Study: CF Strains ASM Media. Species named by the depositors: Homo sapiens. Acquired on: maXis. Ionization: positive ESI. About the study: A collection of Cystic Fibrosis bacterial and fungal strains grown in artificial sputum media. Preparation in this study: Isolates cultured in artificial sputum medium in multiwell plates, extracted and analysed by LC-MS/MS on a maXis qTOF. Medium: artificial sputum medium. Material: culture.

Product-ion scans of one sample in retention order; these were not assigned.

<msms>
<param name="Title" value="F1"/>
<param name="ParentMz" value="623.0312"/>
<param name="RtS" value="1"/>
<MZ>267.9384 270.9946 289.9422 351.9562 415.9742 457.9742 476.0002 477.9947 540.0067 623.0330</MZ>
<abundance>25 25 43 36 48 28 33 62 95 100</abundance>
</msms>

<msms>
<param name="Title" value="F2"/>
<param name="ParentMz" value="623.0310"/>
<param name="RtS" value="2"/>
<MZ>132.9885 331.9566 343.1302 354.9182 455.9828 477.9880 540.0055 558.0142 601.9916 623.0323</MZ>
<abundance>15 13 14 18 15 42 71 42 14 100</abundance>
</msms>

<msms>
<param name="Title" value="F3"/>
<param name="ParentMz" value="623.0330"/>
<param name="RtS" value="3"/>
<MZ>309.9546 373.9626 393.9791 457.9796 477.9874 478.9960 540.0053 558.0215 559.0156 623.0322</MZ>
<abundance>20 22 23 21 43 20 100 34 22 100</abundance>
</msms>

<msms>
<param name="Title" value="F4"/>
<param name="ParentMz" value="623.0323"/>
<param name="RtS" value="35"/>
<MZ>208.9823 393.9819 413.9807 455.9980 476.0054 477.9893 540.0077 558.0121 610.8517 623.0303</MZ>
<abundance>21 21 26 29 25 63 75 42 21 100</abundance>
</msms>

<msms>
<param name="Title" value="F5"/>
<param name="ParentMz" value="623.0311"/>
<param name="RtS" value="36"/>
<MZ>274.9422 355.0253 393.9728 395.9637 413.9748 475.9876 477.9863 540.0098 541.0054 623.0370</MZ>
<abundance>29 23 47 23 32 47 28 100 27 57</abundance>
</msms>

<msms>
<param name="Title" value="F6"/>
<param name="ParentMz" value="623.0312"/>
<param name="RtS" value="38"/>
<MZ>290.0876 349.9683 351.9556 368.0570 393.9700 413.9847 477.9890 540.0059 558.0166 623.0332</MZ>
<abundance>24 28 35 26 44 34 60 100 52 70</abundance>
</msms>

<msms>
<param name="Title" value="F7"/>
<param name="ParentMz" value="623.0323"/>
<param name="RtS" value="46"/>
<MZ>112.0564 185.9499 290.0793 393.9735 413.9783 475.9922 477.9886 540.0014 558.0137 623.0284</MZ>
<abundance>23 22 24 44 27 37 24 67 58 100</abundance>
</msms>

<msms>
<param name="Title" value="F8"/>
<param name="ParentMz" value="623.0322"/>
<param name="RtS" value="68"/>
<MZ>125.9942 353.9511 415.9705 455.9907 477.9895 519.9920 540.0060 541.0024 558.0204 623.0248</MZ>
<abundance>26 23 31 45 23 22 98 23 44 100</abundance>
</msms>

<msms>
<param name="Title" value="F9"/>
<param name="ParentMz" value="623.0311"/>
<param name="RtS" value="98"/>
<MZ>274.9336 287.9491 290.0049 393.9680 438.9729 475.9952 477.9948 540.0086 558.0144 623.0333</MZ>
<abundance>22 21 28 45 23 31 33 100 68 97</abundance>
</msms>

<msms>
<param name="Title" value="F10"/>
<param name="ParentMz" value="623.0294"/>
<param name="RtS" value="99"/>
<MZ>269.9573 393.9586 413.9734 455.9827 477.9907 478.9916 540.0059 558.0187 559.0194 623.0330</MZ>
<abundance>26 26 55 29 27 25 100 39 30 100</abundance>
</msms>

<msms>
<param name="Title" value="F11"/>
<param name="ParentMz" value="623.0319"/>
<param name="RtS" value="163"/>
<MZ>110.0727 136.0607 275.0379 325.1418 331.9495 390.6969 415.9722 540.0132 541.0084 623.0337</MZ>
<abundance>47 58 33 32 37 32 32 70 39 100</abundance>
</msms>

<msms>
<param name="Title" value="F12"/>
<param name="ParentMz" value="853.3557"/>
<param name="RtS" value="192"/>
<MZ>242.1087 285.1289 300.1121 308.3394 311.1347 407.1918 407.2556 408.1956 429.1652 453.1747</MZ>
<abundance>17 12 18 14 12 100 13 49 13 12</abundance>
</msms>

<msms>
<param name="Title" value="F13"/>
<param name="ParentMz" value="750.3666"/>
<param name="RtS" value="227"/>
<MZ>242.1135 286.1083 361.1893 366.2036 389.1780 464.2360 520.2750 521.2792 522.2765 750.3712</MZ>
<abundance>15 11 14 13 14 15 100 15 16 14</abundance>
</msms>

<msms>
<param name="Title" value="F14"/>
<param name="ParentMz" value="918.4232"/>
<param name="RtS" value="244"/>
<MZ>136.0849 149.0647 303.1288 308.0562 318.0657 344.4089 371.2407 389.1581 426.1159 675.8777</MZ>
<abundance>76 100 80 70 69 83 67 76 72 74</abundance>
</msms>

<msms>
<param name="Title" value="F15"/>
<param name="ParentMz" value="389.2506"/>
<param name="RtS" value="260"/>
<MZ>123.1157 125.1198 130.0684 131.0045 199.0823 219.7531 289.1868 302.1921 315.1975 389.2514</MZ>
<abundance>19 16 22 19 16 15 19 16 20 100</abundance>
</msms>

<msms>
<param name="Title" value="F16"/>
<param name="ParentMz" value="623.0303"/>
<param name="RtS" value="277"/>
<MZ>292.9236 331.2059 393.9685 423.2241 475.9916 477.9919 540.0073 540.9963 558.0162 623.0339</MZ>
<abundance>27 20 28 20 38 31 100 33 30 67</abundance>
</msms>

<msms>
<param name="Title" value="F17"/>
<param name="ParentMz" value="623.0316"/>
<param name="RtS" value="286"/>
<MZ>81.0379 146.0177 195.0887 455.9913 456.5205 477.9921 540.0065 558.0226 615.3552 623.0349</MZ>
<abundance>36 27 31 46 27 64 81 42 30 100</abundance>
</msms>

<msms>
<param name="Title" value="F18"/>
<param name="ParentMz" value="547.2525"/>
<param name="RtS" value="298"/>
<MZ>159.0762 265.1304 277.2845 296.0316 301.1481 366.2143 491.2723 519.2541 529.2672 547.2505</MZ>
<abundance>12 11 10 14 11 13 11 11 10 100</abundance>
</msms>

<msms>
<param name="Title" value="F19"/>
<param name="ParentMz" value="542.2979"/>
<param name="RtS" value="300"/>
<MZ>136.0773 160.0457 171.1496 199.1424 235.1461 263.1386 299.1398 327.1306 353.1926 362.2053</MZ>
<abundance>100 14 23 24 48 71 43 23 12 15</abundance>
</msms>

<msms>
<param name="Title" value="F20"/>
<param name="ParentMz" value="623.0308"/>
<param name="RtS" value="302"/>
<MZ>195.1137 351.9597 353.9511 393.9697 413.9704 457.9922 475.9949 477.9891 540.0037 623.0324</MZ>
<abundance>25 35 25 32 46 40 29 38 64 100</abundance>
</msms>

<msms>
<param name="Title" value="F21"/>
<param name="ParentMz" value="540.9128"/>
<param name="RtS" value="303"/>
<MZ>210.0673 263.1423 352.9486 353.9483 354.9447 379.0331 380.0367 381.0291 538.9150 540.9126</MZ>
<abundance>27 18 49 17 72 100 21 57 22 80</abundance>
</msms>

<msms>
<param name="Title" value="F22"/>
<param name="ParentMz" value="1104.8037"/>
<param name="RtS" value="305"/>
<MZ>279.1694 543.9191 560.8961 561.8956 562.8966 562.9705 563.8981 564.8922 565.8948 566.8871</MZ>
<abundance>11 11 27 13 100 15 27 69 15 9</abundance>
</msms>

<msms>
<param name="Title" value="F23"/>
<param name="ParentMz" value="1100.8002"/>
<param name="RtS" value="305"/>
<MZ>538.9137 540.9138 541.9164 542.9137 543.9160 560.8979 561.9013 562.8958 563.8975 564.8928</MZ>
<abundance>20 80 14 36 13 58 12 100 31 43</abundance>
</msms>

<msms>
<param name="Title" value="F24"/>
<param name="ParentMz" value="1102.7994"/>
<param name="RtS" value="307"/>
<MZ>540.9194 541.9155 542.9088 560.8983 561.8929 562.8958 563.9019 564.8916 565.8980 1099.9314</MZ>
<abundance>20 13 19 28 14 100 14 53 21 13</abundance>
</msms>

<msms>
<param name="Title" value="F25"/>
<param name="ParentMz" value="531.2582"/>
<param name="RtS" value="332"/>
<MZ>189.1241 200.0453 211.0882 240.0473 286.1522 344.2726 346.0083 402.9124 503.2473 531.2577</MZ>
<abundance>10 14 11 18 12 11 10 12 11 100</abundance>
</msms>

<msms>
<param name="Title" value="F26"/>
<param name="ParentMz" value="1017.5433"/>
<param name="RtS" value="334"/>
<MZ>136.0751 247.1416 311.1354 346.2133 362.2022 410.2061 481.2775 482.2854 509.2762 510.2758</MZ>
<abundance>31 25 26 38 22 42 31 24 100 37</abundance>
</msms>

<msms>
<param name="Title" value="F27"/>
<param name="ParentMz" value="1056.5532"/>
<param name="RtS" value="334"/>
<MZ>286.1541 350.1526 449.2186 450.2254 509.2709 520.2911 548.2856 549.2884 550.2999 570.2775</MZ>
<abundance>16 14 16 28 16 40 100 41 10 10</abundance>
</msms>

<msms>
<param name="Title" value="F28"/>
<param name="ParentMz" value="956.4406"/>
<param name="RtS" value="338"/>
<MZ>105.0726 387.1823 388.1885 409.1619 409.2173 410.1646 548.2972 549.2941 570.2667 571.2701</MZ>
<abundance>9 44 16 100 16 29 9 19 72 29</abundance>
</msms>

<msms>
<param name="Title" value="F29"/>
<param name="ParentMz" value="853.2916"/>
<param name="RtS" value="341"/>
<MZ>106.0742 227.0375 239.8685 362.0752 409.1611 410.1646 411.1720 463.1144 465.0929 569.5296</MZ>
<abundance>9 9 9 11 100 54 9 9 15 9</abundance>
</msms>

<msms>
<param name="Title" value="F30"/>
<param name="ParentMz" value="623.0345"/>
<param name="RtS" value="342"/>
<MZ>91.0591 336.9904 409.1583 455.9905 475.9951 478.9867 540.0059 558.0226 621.4224 623.0343</MZ>
<abundance>28 29 82 34 29 42 38 47 33 100</abundance>
</msms>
